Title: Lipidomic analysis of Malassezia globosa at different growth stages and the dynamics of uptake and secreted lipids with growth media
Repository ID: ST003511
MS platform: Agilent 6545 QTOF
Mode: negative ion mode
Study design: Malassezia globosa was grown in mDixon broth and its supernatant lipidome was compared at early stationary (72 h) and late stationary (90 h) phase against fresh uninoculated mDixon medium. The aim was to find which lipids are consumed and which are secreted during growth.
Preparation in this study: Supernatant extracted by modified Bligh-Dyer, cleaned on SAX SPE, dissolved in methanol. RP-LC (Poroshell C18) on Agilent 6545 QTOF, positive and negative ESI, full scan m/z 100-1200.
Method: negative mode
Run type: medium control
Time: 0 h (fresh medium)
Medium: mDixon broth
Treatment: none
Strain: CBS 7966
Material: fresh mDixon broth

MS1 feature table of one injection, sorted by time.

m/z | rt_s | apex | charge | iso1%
1753.410 | 1465 | 1.4e3 | - | -
202.002 | 1465 | 1.3e3 | - | -
405.099 | 1465 | 1.2e3 | - | -
190.004 | 1465 | 1.9e3 | - | -
190.019 | 1465 | 1.3e3 | - | -
713.576 | 1465 | 1.1e3 | - | -
115.002 | 1466 | 3.3e3 | - | -
277.054 | 1466 | 2.4e3 | - | -
303.054 | 1466 | 1.5e3 | - | -
714.625 | 1466 | 1.3e3 | - | -
231.047 | 1466 | 1.1e3 | - | -
288.112 | 1466 | 1.0e3 | - | -
187.004 | 1466 | 2.2e3 | - | -
247.061 | 1466 | 1.1e3 | - | -
1602.374 | 1467 | 1.2e3 | - | -
156.014 | 1467 | 1.1e3 | - | -
531.320 | 1468 | 1.2e3 | - | -
335.012 | 1468 | 1.1e3 | - | -
315.077 | 1468 | 1.9e3 | - | -
241.057 | 1468 | 1.4e3 | - | -
502.366 | 1468 | 1.1e3 | - | -
1827.428 | 1469 | 1.6e3 | - | -
1529.352 | 1469 | 1.1e3 | - | -
1027.868 | 1469 | 1.1e3 | - | -
298.048 | 1469 | 2.7e3 | - | -
501.308 | 1469 | 1.1e3 | - | -
530.319 | 1469 | 1.1e3 | - | -
485.317 | 1470 | 1.5e3 | - | -
1824.430 | 1470 | 1.5e3 | - | -
372.067 | 1470 | 2.0e3 | - | -
460.331 | 1470 | 1.5e3 | - | -
224.029 | 1470 | 3.2e3 | - | -
373.065 | 1470 | 1.5e3 | - | -
178.997 | 1470 | 1.1e3 | - | -
454.292 | 1471 | 1.9e3 | - | -
429.304 | 1471 | 2.0e3 | 1 | 44
1750.412 | 1471 | 1.3e3 | - | -
460.317 | 1471 | 3.0e3 | - | -
116.928 | 1471 | 1.6e3 | - | -
755.625 | 1471 | 1.4e3 | 1 | 63
1604.372 | 1471 | 1.3e3 | - | -
415.309 | 1472 | 3.0e3 | - | -
953.665 | 1472 | 1.4e3 | - | -
414.329 | 1472 | 1.1e3 | - | -
461.330 | 1472 | 2.1e3 | - | -
1751.410 | 1473 | 1.8e3 | - | -
174.007 | 1473 | 1.3e3 | - | -
510.319 | 1473 | 1.2e3 | - | -
241.058 | 1473 | 1.8e3 | - | -
179.056 | 1473 | 1.1e3 | - | -
142.925 | 1473 | 1.1e3 | - | -
272.986 | 1474 | 1.5e3 | - | -
304.107 | 1474 | 1.5e3 | - | -
174.060 | 1474 | 1.2e3 | - | -
132.996 | 1474 | 1.1e3 | - | -
251.056 | 1474 | 1.0e3 | - | -
144.052 | 1474 | 3.0e3 | - | -
217.053 | 1474 | 2.9e3 | - | -
319.100 | 1474 | 2.8e3 | - | -
275.057 | 1474 | 2.1e3 | - | -
220.054 | 1474 | 1.6e3 | - | -
317.108 | 1474 | 1.3e3 | - | -
264.055 | 1474 | 2.6e3 | - | -
276.058 | 1474 | 2.2e3 | - | -
173.061 | 1474 | 1.9e3 | - | -
289.109 | 1474 | 1.2e3 | - | -
403.106 | 1474 | 1.0e3 | - | -
375.107 | 1474 | 1.0e3 | - | -
265.052 | 1475 | 3.2e3 | - | -
318.104 | 1475 | 2.6e3 | - | -
305.104 | 1475 | 2.0e3 | - | -
216.054 | 1475 | 1.8e3 | - | -
203.000 | 1475 | 1.5e3 | - | -
404.103 | 1475 | 1.5e3 | - | -
685.546 | 1475 | 1.2e3 | - | -
405.099 | 1475 | 1.1e3 | - | -
103.025 | 1475 | 1.0e3 | - | -
308.041 | 1475 | 1.0e3 | - | -
172.064 | 1475 | 1.7e3 | - | -
303.055 | 1475 | 1.5e3 | - | -
136.892 | 1475 | 1.2e3 | - | -
954.666 | 1475 | 1.2e3 | - | -
390.106 | 1475 | 1.1e3 | - | -
191.015 | 1475 | 2.0e3 | - | -
458.308 | 1475 | 1.6e3 | - | -
374.111 | 1475 | 1.0e3 | - | -
445.085 | 1476 | 1.3e3 | 1 | 48
314.080 | 1476 | 2.9e3 | - | -
167.038 | 1476 | 1.1e3 | - | -
1824.431 | 1477 | 1.5e3 | - | -
457.321 | 1477 | 1.4e3 | - | -
1095.955 | 1477 | 1.2e3 | 1 | 55
443.319 | 1477 | 1.2e3 | - | -
149.009 | 1478 | 2.8e3 | - | -
461.311 | 1478 | 2.6e3 | - | -
1752.410 | 1478 | 1.6e3 | - | -
225.026 | 1478 | 2.2e3 | - | -
143.901 | 1478 | 2.1e3 | - | -
446.319 | 1478 | 1.6e3 | - | -
157.013 | 1478 | 1.3e3 | - | -
1675.394 | 1478 | 1.1e3 | - | -
566.382 | 1479 | 3.3e3 | - | -
415.316 | 1479 | 2.5e3 | - | -
1122.975 | 1479 | 1.8e3 | - | -
460.316 | 1479 | 2.6e3 | - | -
415.321 | 1479 | 2.1e3 | - | -
501.362 | 1479 | 2.1e3 | - | -
381.233 | 1479 | 1.4e3 | - | -
1121.972 | 1480 | 2.6e3 | - | -
1123.977 | 1480 | 1.2e3 | - | -
318.104 | 1480 | 2.6e3 | - | -
218.993 | 1480 | 1.1e3 | - | -
305.104 | 1481 | 1.8e3 | - | -
288.112 | 1481 | 1.3e3 | - | -
132.996 | 1481 | 1.2e3 | - | -
242.177 | 1481 | 1.5e3 | - | -
304.107 | 1481 | 1.4e3 | - | -
317.107 | 1481 | 1.3e3 | - | -
709.648 | 1481 | 1.2e3 | - | -
277.055 | 1482 | 3.4e3 | 1 | 24
319.100 | 1482 | 2.8e3 | - | -
289.108 | 1482 | 1.5e3 | - | -
154.973 | 1482 | 1.3e3 | - | -
165.001 | 1482 | 2.4e3 | - | -
117.000 | 1482 | 1.4e3 | - | -
374.110 | 1482 | 1.1e3 | - | -
147.009 | 1482 | 1.9e3 | - | -
725.643 | 1482 | 1.7e3 | - | -
103.002 | 1483 | 3.0e3 | - | -
166.042 | 1483 | 1.7e3 | - | -
240.061 | 1483 | 2.8e3 | - | -
1177.788 | 1483 | 1.0e3 | - | -
730.621 | 1483 | 2.4e3 | - | -
509.317 | 1484 | 2.6e3 | - | -
337.207 | 1484 | 2.5e3 | - | -
414.309 | 1484 | 1.1e3 | - | -
487.365 | 1485 | 1.9e3 | 1 | 34
461.329 | 1485 | 1.8e3 | 1 | 43
460.335 | 1485 | 1.2e3 | - | -
134.865 | 1485 | 1.8e3 | - | -
299.045 | 1485 | 1.6e3 | - | -
139.007 | 1485 | 1.8e3 | - | -
1976.467 | 1485 | 1.2e3 | - | -
128.999 | 1486 | 2.4e3 | - | -
104.001 | 1486 | 1.6e3 | - | -
217.054 | 1487 | 2.3e3 | - | -
289.109 | 1487 | 1.5e3 | - | -
501.362 | 1489 | 1.3e3 | - | -
373.064 | 1489 | 1.3e3 | - | -
551.254 | 1489 | 1.2e3 | - | -
746.615 | 1490 | 3.4e3 | 1 | 42
143.055 | 1490 | 1.1e3 | - | -
201.056 | 1491 | 2.2e3 | - | -
220.052 | 1491 | 1.3e3 | - | -
305.103 | 1491 | 1.9e3 | - | -
275.058 | 1491 | 2.0e3 | - | -
288.112 | 1491 | 1.5e3 | - | -
1647.983 | 1491 | 1.1e3 | - | -
204.017 | 1492 | 2.2e3 | - | -
146.012 | 1492 | 1.5e3 | - | -
128.002 | 1492 | 1.7e3 | - | -
129.020 | 1493 | 1.4e3 | - | -
142.925 | 1493 | 1.3e3 | - | -
458.317 | 1494 | 1.4e3 | - | -
218.929 | 1494 | 1.1e3 | - | -
203.000 | 1495 | 1.6e3 | - | -
308.040 | 1495 | 1.3e3 | - | -
117.000 | 1496 | 1.9e3 | - | -
177.002 | 1496 | 1.6e3 | - | -
307.045 | 1496 | 1.0e3 | - | -
261.005 | 1496 | 1.2e3 | - | -
161.063 | 1497 | 1.3e3 | - | -
107.013 | 1497 | 1.2e3 | - | -
294.183 | 1497 | 1.1e3 | - | -
443.351 | 1498 | 2.1e3 | - | -
763.602 | 1498 | 1.9e3 | - | -
276.058 | 1498 | 2.8e3 | - | -
303.054 | 1499 | 1.4e3 | - | -
218.993 | 1499 | 1.1e3 | - | -
292.055 | 1499 | 1.7e3 | - | -
180.973 | 1499 | 1.2e3 | - | -
220.053 | 1500 | 1.7e3 | - | -
147.064 | 1500 | 1.0e3 | - | -
104.021 | 1501 | 2.7e3 | - | -
156.014 | 1501 | 1.1e3 | - | -
305.104 | 1502 | 1.5e3 | - | -
202.002 | 1502 | 1.2e3 | - | -
217.055 | 1503 | 1.6e3 | - | -
175.003 | 1503 | 1.3e3 | - | -
186.007 | 1503 | 1.4e3 | - | -
293.055 | 1503 | 1.2e3 | - | -
133.011 | 1506 | 2.9e3 | - | -
175.003 | 1506 | 1.4e3 | - | -
289.109 | 1506 | 1.1e3 | - | -
102.005 | 1507 | 1.2e3 | - | -
316.948 | 1507 | 1.6e3 | - | -
206.056 | 1508 | 1.5e3 | - | -
132.014 | 1508 | 1.8e3 | - | -
304.107 | 1512 | 1.7e3 | - | -
251.055 | 1512 | 1.2e3 | - | -
